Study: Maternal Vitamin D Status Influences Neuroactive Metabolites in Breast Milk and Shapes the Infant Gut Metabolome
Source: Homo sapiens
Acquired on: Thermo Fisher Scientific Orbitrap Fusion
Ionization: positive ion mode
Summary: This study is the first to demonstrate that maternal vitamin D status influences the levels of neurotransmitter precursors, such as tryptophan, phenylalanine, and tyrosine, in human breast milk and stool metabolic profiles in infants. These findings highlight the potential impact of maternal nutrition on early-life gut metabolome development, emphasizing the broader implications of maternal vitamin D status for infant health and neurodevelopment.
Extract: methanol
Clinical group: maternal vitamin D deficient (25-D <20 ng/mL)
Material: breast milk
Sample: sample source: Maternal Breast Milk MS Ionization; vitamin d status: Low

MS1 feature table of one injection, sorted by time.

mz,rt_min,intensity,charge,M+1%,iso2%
132.1020,30.53,1.6e4,-,-,-
234.0972,30.53,1.3e4,-,-,-
112.0180,30.54,9.2e4,-,-,-
113.0168,30.55,1.4e4,-,-,-
147.0652,30.55,1.4e4,-,-,-
533.3871,30.56,1.3e4,-,-,-
434.3010,30.58,2.1e4,-,-,-
411.7972,30.58,1.9e4,2,50,-
561.4183,30.58,1.7e4,-,-,-
603.4822,30.59,9.2e4,1,58,11
603.4923,30.59,7.7e4,-,-,-
615.4648,30.59,4.0e4,1,47,-
543.4077,30.59,3.4e4,-,-,-
550.6284,30.59,3.3e4,-,-,-
617.4803,30.59,3.3e4,-,-,-
563.4666,30.59,2.8e4,-,-,-
339.3451,30.59,2.3e4,-,-,-
639.5556,30.59,2.0e4,1,54,-
437.2357,30.59,1.9e4,-,-,-
507.4038,30.59,1.8e4,1,36,-
522.5970,30.59,1.8e4,-,-,-
531.4077,30.59,1.7e4,-,-,-
585.4486,30.59,1.6e4,-,-,-
573.4544,30.59,1.6e4,-,-,-
641.5714,30.59,1.6e4,1,51,-
517.3921,30.59,1.6e4,1,35,-
554.5139,30.59,1.5e4,1,32,-
146.9803,30.63,1.0e5,-,-,-
147.9311,30.63,5.2e4,-,-,-
644.5896,30.63,3.2e4,1,26,-
547.4390,30.63,2.6e4,-,-,-
577.3951,30.63,2.3e4,-,-,-
451.3418,30.63,2.2e4,-,-,-
595.4055,30.63,2.0e4,-,-,-
605.4263,30.63,1.9e4,-,-,-
544.4105,30.63,1.9e4,-,-,-
551.6315,30.63,1.6e4,-,-,-
379.7399,30.63,1.2e4,-,-,-
115.9641,30.67,2.0e4,-,-,-
184.0016,30.67,1.7e4,-,-,-
395.3040,30.67,1.2e4,-,-,-
112.0180,30.70,6.0e4,-,-,-
146.9804,30.78,1.1e5,-,-,-
522.5971,30.78,1.9e4,-,-,-
380.2362,30.78,1.6e4,-,-,-
603.4823,30.79,8.4e4,1,50,-
338.3418,30.79,8.0e4,1,25,-
643.5868,30.79,5.9e4,1,51,-
149.9308,30.79,5.9e4,-,-,-
147.9311,30.79,5.8e4,-,-,-
121.9662,30.79,3.5e4,-,-,-
475.3996,30.79,3.1e4,-,-,-
547.4390,30.79,3.1e4,1,33,-
550.6283,30.79,2.9e4,-,-,-
615.4649,30.79,2.9e4,-,-,-
114.0914,30.79,2.9e4,-,-,-
563.4666,30.79,2.7e4,-,-,-
434.3009,30.79,1.8e4,-,-,-
639.5556,30.79,1.8e4,-,-,-
531.4080,30.79,1.7e4,1,36,-
416.3735,30.79,1.6e4,1,20,-
605.4260,30.79,1.4e4,-,-,-
641.5708,30.79,1.2e4,-,-,-
146.9803,30.80,1.1e5,-,-,-
255.1479,30.83,1.2e4,-,-,-
112.0180,30.83,1.0e5,-,-,-
146.9803,30.83,1.0e5,-,-,-
100.5100,30.83,5.5e4,-,-,-
111.5220,30.83,2.8e4,-,-,-
113.0168,30.83,1.9e4,-,-,-
132.1019,30.83,1.6e4,-,-,-
578.3973,30.90,1.2e4,-,-,-
547.4391,30.94,2.2e4,-,-,-
146.9803,30.97,1.1e5,-,-,-
173.0785,30.97,3.2e4,-,-,-
132.1020,30.97,1.6e4,-,-,-
160.0969,30.97,1.3e4,-,-,-
615.4647,30.97,4.1e4,1,50,-
550.6281,30.97,4.1e4,-,-,-
644.5896,30.97,3.9e4,1,18,-
617.4805,30.97,3.8e4,1,46,-
543.4076,30.97,3.7e4,1,38,-
563.4666,30.97,3.2e4,-,-,-
451.3418,30.97,2.7e4,-,-,-
577.3949,30.97,2.6e4,-,-,-
507.4038,30.97,2.0e4,-,-,-
115.9641,30.97,2.0e4,-,-,-
561.4179,30.97,2.0e4,-,-,-
595.4057,30.97,2.0e4,-,-,-
411.7969,30.97,1.9e4,2,57,-
621.4329,30.97,1.8e4,1,51,-
605.4263,30.97,1.8e4,1,39,-
517.3921,30.97,1.7e4,-,-,-
434.3012,30.97,1.6e4,-,-,-
158.9861,30.97,1.6e4,-,-,-
340.3575,30.97,1.6e4,-,-,-
435.2949,30.97,1.6e4,-,-,-
129.0546,30.97,1.6e4,-,-,-
503.4309,30.97,1.5e4,1,31,-
573.4541,30.97,1.5e4,-,-,-
223.9884,30.97,1.4e4,-,-,-
365.1054,30.97,1.4e4,-,-,-
543.9831,30.97,1.4e4,-,-,-
112.0180,31.01,7.7e4,-,-,-
111.0204,31.02,8.1e4,-,-,-
146.9804,31.04,9.1e4,-,-,-
100.5100,31.09,3.5e4,-,-,-
543.4076,31.13,3.6e4,-,-,-
639.5554,31.13,2.1e4,-,-,-
451.3417,31.13,2.0e4,-,-,-
621.4330,31.13,1.8e4,-,-,-
507.4035,31.13,1.7e4,1,36,-
641.5710,31.13,1.6e4,-,-,-
130.1591,31.13,1.5e4,-,-,-
344.2279,31.13,1.3e4,-,-,-
188.9577,31.13,8.1e4,-,-,-
162.0761,31.13,6.5e4,-,-,-
147.9311,31.13,5.9e4,-,-,-
149.9308,31.13,5.6e4,-,-,-
379.2385,31.13,3.1e4,2,50,-
550.6282,31.13,2.8e4,-,-,-
114.0914,31.13,2.7e4,-,-,-
547.4390,31.13,1.9e4,-,-,-
522.5969,31.13,1.8e4,1,40,-
339.3451,31.13,1.8e4,-,-,-
537.5351,31.13,1.8e4,-,-,-
166.0975,31.13,1.6e4,-,-,-
129.0546,31.13,1.4e4,-,-,-
503.4307,31.13,1.4e4,-,-,-
616.4671,31.13,1.3e4,-,-,-
340.3574,31.13,1.3e4,-,-,-
365.1055,31.13,1.3e4,-,-,-
146.9803,31.14,1.1e5,1,6,-
186.9810,31.14,1.4e4,-,-,-
112.0180,31.15,1.1e5,-,-,-
184.9856,31.15,3.7e4,-,-,-
111.5220,31.15,2.5e4,-,-,-
144.0655,31.15,2.3e4,-,-,-
223.9884,31.15,1.3e4,-,-,-
160.0969,31.15,1.3e4,-,-,-
132.1020,31.15,1.6e4,-,-,-
112.5197,31.15,1.4e4,-,-,-
255.1479,31.15,1.3e4,-,-,-
147.9311,31.24,4.9e4,-,-,-
112.0179,31.25,3.3e4,-,-,-
617.4804,31.26,2.5e4,-,-,-
146.9803,31.26,1.2e5,-,-,-
112.0180,31.26,1.1e5,-,-,-
160.0968,31.26,1.5e4,-,-,-
118.0863,31.26,1.2e4,-,-,-
427.3781,31.29,1.2e4,-,-,-
146.9803,31.30,1.1e5,-,-,-
433.2983,31.30,9.0e4,1,20,-
643.5868,31.30,6.8e4,1,50,-
147.9311,31.30,5.8e4,-,-,-
550.6282,31.30,3.5e4,1,38,-
615.4648,31.30,3.4e4,-,-,-
617.4805,31.30,2.7e4,1,51,-
393.2095,31.30,2.7e4,-,-,-
475.3995,31.30,2.5e4,-,-,-
577.3949,31.30,2.4e4,-,-,-
547.4392,31.30,2.1e4,1,39,-
537.5352,31.30,2.0e4,-,-,-
209.0130,31.30,1.9e4,-,-,-
639.5554,31.30,1.9e4,-,-,-
517.3920,31.30,1.8e4,-,-,-
595.4055,31.30,1.8e4,1,44,-
379.7398,31.30,1.7e4,-,-,-
605.4261,31.30,1.5e4,-,-,-
380.2365,31.30,1.4e4,-,-,-
503.4309,31.30,1.4e4,-,-,-
129.0546,31.30,1.4e4,-,-,-
543.9835,31.30,1.3e4,-,-,-
544.4102,31.30,1.3e4,-,-,-
365.1055,31.30,1.3e4,-,-,-
473.3841,31.30,1.2e4,-,-,-
580.4932,31.30,1.2e4,-,-,-
531.4077,31.31,1.6e4,1,44,-
158.9861,31.31,1.4e4,-,-,-
112.0180,31.39,8.5e4,-,-,-
111.5220,31.39,2.4e4,-,-,-
113.0168,31.39,1.5e4,-,-,-
141.9833,31.42,8.5e4,-,-,-
339.3451,31.42,2.4e4,-,-,-
639.5551,31.42,2.3e4,-,-,-
577.3951,31.42,2.2e4,1,46,-
522.5972,31.42,1.9e4,-,-,-
543.9834,31.42,1.7e4,-,-,-
366.3731,31.42,1.7e4,-,-,-
561.4182,31.42,1.7e4,-,-,-
554.5140,31.42,1.6e4,-,-,-
605.4882,31.42,1.4e4,-,-,-
641.4781,31.42,1.2e4,-,-,-
112.0180,31.43,6.3e4,-,-,-
551.6316,31.44,1.6e4,-,-,-
531.4080,31.44,1.4e4,-,-,-
616.4669,31.44,1.3e4,-,-,-
147.9311,31.45,5.9e4,-,-,-
121.9662,31.45,3.4e4,-,-,-
129.0546,31.45,1.3e4,-,-,-
